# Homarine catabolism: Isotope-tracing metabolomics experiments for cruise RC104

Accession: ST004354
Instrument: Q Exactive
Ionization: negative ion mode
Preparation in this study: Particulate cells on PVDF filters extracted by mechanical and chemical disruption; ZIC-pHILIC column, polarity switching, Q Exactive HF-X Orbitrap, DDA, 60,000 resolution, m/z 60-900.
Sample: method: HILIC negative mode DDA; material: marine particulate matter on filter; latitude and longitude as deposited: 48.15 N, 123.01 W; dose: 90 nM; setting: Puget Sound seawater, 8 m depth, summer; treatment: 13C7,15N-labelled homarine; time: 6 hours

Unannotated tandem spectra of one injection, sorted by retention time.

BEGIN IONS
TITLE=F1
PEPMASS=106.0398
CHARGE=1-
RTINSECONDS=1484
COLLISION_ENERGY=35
106.040 100
65.013 15
64.018 10
65.997 3
79.029 2
73.910 1
73.944 1
82.955 1
65.942 1
60.061 1
51.028 1
END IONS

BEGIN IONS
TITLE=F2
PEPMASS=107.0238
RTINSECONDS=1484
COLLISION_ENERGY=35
65.013 100
65.997 39
107.024 21
64.005 10
66.008 6
64.018 2
80.013 1
79.029 1
END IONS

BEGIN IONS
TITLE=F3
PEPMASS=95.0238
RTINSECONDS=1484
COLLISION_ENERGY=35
76.969 100
95.024 63
68.013 46
78.918 11
50.002 10
67.029 9
65.997 4
65.013 3
58.971 2
END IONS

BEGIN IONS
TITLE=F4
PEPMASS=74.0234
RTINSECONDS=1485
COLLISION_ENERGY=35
74.023 100
57.992 91
59.984 10
59.013 3
53.745 1
60.539 1
62.564 1
57.939 1
57.915 1
END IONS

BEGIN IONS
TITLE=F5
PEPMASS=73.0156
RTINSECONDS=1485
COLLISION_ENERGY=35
73.016 100
57.992 9
56.994 2
56.013 2
70.511 2
67.612 2
70.027 2
70.534 2
61.770 2
END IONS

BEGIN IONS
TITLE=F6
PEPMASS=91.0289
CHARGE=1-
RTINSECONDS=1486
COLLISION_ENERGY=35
91.029 100
50.002 24
64.018 5
74.990 5
65.013 3
64.005 1
59.966 1
END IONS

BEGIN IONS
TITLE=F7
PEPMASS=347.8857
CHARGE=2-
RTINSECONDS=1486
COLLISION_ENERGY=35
188.939 100
400.868 85
294.903 65
312.914 35
206.949 35
347.886 14
56.995 12
506.833 11
162.959 5
356.905 4
59.984 3
401.872 2
268.924 1
295.906 1
189.942 1
END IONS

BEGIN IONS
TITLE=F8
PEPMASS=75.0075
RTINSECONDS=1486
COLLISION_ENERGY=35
75.007 100
72.992 6
57.992 4
59.966 1
58.996 1
END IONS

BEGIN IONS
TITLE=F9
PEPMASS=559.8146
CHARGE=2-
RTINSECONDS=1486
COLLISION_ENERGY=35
559.814 100
400.868 52
506.832 20
294.903 15
188.939 14
612.796 14
312.914 7
206.949 5
718.761 5
356.904 1
824.725 1
401.871 1
162.959 1
930.692 1
453.850 1
546.823 1
END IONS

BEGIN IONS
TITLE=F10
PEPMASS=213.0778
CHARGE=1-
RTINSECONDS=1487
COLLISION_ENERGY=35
213.078 100
64.969 19
149.115 11
63.961 9
147.100 7
142.004 4
141.000 4
93.053 3
92.049 3
136.043 3
157.015 2
156.011 2
137.046 2
148.112 1
65.968 1
146.097 1
66.965 1
END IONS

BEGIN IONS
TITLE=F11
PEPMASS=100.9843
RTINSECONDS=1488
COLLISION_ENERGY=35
56.995 100
60.992 42
50.922 5
END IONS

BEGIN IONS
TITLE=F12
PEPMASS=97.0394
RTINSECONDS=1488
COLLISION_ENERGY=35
56.995 100
97.039 16
80.916 5
78.966 2
82.016 2
69.008 1
69.016 1
END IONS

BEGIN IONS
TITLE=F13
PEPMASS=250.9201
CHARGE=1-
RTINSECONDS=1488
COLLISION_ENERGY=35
74.993 100
188.939 33
206.949 17
246.930 9
75.993 8
65.013 7
140.964 6
56.995 4
224.947 3
228.981 3
158.975 3
206.937 2
180.957 2
162.959 2
239.929 2
156.942 1
98.023 1
68.013 1
END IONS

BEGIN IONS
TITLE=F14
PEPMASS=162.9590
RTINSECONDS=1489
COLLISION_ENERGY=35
56.995 100
122.966 63
140.977 41
162.959 17
96.987 3
60.992 2
END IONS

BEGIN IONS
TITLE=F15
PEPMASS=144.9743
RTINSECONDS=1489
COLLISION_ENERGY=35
56.995 100
60.992 14
118.040 11
100.984 10
89.050 5
58.966 4
51.017 4
END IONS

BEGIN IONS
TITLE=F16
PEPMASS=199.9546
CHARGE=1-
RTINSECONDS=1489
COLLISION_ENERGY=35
93.990 100
80.916 17
173.046 16
94.992 13
146.035 11
65.013 6
120.971 6
130.040 6
173.082 5
120.019 5
173.035 4
106.040 4
157.051 4
159.030 4
65.997 4
91.029 3
158.035 3
131.035 3
119.024 3
146.071 3
118.040 2
160.012 2
105.045 2
145.051 2
160.038 2
158.046 2
116.024 2
68.013 2
83.024 2
134.035 2
107.024 2
172.062 2
111.019 2
143.035 2
95.024 2
90.990 2
END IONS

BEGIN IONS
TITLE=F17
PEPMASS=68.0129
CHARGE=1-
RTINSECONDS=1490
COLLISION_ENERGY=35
68.013 100
50.002 40
65.997 3
END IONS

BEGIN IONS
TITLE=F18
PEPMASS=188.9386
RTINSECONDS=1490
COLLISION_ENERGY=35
188.939 100
56.995 82
59.984 14
162.959 7
55.965 1
END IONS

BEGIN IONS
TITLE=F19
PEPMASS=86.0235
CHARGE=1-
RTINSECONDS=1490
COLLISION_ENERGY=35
86.024 100
58.029 4
57.992 4
59.013 3
68.013 2
END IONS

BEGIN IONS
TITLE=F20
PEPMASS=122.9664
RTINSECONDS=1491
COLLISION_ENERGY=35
56.995 100
59.984 36
122.966 12
65.013 9
81.044 4
80.109 3
END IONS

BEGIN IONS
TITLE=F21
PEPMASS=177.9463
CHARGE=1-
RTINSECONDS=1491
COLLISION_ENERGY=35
71.982 100
56.995 10
122.966 9
140.977 7
151.050 6
166.957 4
107.024 4
65.997 4
121.040 4
109.040 3
137.035 3
119.024 3
148.051 3
177.947 3
68.013 3
160.051 3
65.013 2
136.051 2
133.040 2
82.040 2
155.964 2
110.023 2
123.019 2
67.029 2
151.014 1
150.066 1
91.029 1
151.062 1
96.008 1
81.045 1
95.024 1
92.024 1
97.039 1
106.040 1
98.024 1
82.029 1
END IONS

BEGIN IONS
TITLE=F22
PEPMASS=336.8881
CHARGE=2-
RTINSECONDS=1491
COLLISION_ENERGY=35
296.908 100
188.939 74
246.930 65
190.943 57
314.919 51
400.868 40
294.904 32
206.949 29
208.954 21
358.908 19
140.965 19
312.914 18
334.896 14
484.839 6
378.873 6
356.904 5
74.993 5
162.959 5
352.895 5
158.975 5
56.995 4
247.931 4
458.859 3
228.931 3
230.936 2
268.924 2
506.833 2
270.929 2
250.940 2
401.872 2
141.965 1
164.964 1
59.984 1
323.899 1
220.951 1
189.943 1
END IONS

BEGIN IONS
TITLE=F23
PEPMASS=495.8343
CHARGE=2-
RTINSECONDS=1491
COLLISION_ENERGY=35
495.835 100
400.867 52
188.939 14
294.903 13
312.915 9
246.930 8
458.858 8
206.949 6
484.843 6
352.894 6
506.832 5
482.845 5
378.873 5
564.823 4
214.992 4
440.860 4
442.853 4
590.801 3
356.904 3
612.796 2
429.863 2
140.964 2
930.687 2
432.878 2
670.788 1
538.842 1
396.883 1
455.848 1
696.765 1
162.959 1
483.346 1
158.975 1
389.871 1
326.914 1
215.003 1
459.859 1
END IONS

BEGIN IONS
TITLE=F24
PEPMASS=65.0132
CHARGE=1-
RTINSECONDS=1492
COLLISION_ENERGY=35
65.013 100
64.005 4
END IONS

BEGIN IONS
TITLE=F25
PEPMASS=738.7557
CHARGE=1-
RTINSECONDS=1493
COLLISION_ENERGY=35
718.762 100
188.939 48
400.868 46
216.831 25
685.776 24
206.949 21
294.904 21
665.783 21
738.758 20
612.797 17
56.995 13
312.915 13
60.992 10
719.263 9
506.832 7
100.984 7
559.816 5
602.367 5
539.787 5
59.984 5
310.051 4
123.106 4
66.913 4
END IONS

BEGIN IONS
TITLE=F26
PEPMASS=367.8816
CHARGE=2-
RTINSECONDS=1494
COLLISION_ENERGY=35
400.868 100
188.939 80
294.903 63
334.896 42
312.914 36
347.886 34
206.949 31
506.832 14
228.931 11
367.882 7
56.995 6
162.959 5
356.904 4
718.762 4
401.871 2
122.966 2
612.796 2
268.924 2
348.389 2
295.906 1
546.824 1
250.939 1
END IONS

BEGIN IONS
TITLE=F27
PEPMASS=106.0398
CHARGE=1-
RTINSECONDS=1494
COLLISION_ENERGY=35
106.040 100
65.013 15
64.018 10
65.997 3
79.029 2
59.990 1
END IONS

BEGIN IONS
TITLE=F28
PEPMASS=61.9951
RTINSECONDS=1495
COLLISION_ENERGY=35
61.995 100
61.987 99
60.992 1
END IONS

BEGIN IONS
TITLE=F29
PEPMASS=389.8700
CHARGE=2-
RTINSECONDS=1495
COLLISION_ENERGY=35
334.896 100
389.871 72
294.903 68
400.868 51
188.939 50
312.914 43
246.930 41
378.873 27
206.949 24
352.894 18
356.904 17
140.965 11
398.876 7
506.832 5
484.839 5
349.883 4
396.884 4
458.858 4
158.975 3
376.881 3
74.993 3
247.931 3
56.995 3
590.801 3
162.960 3
379.875 3
268.925 2
353.896 2
250.940 2
228.932 2
367.882 1
347.886 1
72.008 1
326.916 1
END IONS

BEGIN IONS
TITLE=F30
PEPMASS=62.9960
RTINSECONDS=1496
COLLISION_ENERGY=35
62.996 100
60.992 1
END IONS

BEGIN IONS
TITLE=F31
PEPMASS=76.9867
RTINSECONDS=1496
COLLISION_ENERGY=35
59.984 100
76.987 5
END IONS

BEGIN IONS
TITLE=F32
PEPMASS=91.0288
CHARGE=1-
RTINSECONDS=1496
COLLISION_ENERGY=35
91.029 100
50.002 23
74.990 5
64.018 4
65.013 3
64.005 1
END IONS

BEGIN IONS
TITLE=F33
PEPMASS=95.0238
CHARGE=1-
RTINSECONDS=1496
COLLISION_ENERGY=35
76.969 100
95.024 63
68.013 51
78.918 9
67.029 8
50.002 7
65.997 4
65.013 2
58.971 2
END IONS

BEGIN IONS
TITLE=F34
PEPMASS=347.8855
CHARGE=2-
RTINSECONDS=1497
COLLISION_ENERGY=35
188.939 100
400.868 77
294.904 64
206.949 41
312.914 34
347.886 15
506.832 11
56.995 10
162.959 6
356.905 5
59.984 2
401.871 2
189.942 1
268.925 1
250.940 1
221.525 1
END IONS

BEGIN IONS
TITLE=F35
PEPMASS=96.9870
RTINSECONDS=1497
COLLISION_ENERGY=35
56.995 100
80.916 6
82.016 3
69.016 2
69.008 2
68.013 2
78.966 1
78.958 1
END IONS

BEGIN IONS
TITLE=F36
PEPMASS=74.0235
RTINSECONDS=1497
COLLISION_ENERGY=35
74.024 100
57.992 95
59.984 10
59.013 3
53.834 1
END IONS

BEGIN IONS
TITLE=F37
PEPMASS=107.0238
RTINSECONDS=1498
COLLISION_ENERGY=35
65.013 100
65.997 39
107.024 21
64.005 10
64.018 3
79.029 2
END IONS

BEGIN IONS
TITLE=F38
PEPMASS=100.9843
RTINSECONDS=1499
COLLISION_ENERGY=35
56.995 100
60.992 43
69.027 7
74.889 6
END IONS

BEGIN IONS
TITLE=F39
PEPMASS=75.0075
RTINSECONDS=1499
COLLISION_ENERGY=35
75.008 100
72.992 7
57.992 3
59.966 1
58.996 1
END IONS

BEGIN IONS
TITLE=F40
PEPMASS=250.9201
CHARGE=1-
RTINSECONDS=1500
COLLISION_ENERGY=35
74.993 100
188.939 35
206.949 17
246.930 11
75.993 9
140.965 7
224.948 6
65.013 5
56.995 4
156.942 4
158.976 3
206.937 3
180.957 2
123.019 2
96.008 2
228.982 1
162.959 1
59.984 1
95.024 1
148.051 1
END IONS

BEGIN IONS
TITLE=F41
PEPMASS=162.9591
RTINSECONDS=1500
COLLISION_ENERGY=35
56.995 100
122.966 62
140.977 39
162.959 16
96.987 2
60.992 1
END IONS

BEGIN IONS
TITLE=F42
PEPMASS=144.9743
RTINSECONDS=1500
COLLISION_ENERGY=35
56.995 100
118.040 75
60.992 15
120.041 10
END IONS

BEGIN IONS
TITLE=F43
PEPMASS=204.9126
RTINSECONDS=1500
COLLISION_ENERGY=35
204.913 100
56.995 73
59.984 16
59.013 8
72.968 7
178.933 3
99.005 1
178.061 1
60.992 1
END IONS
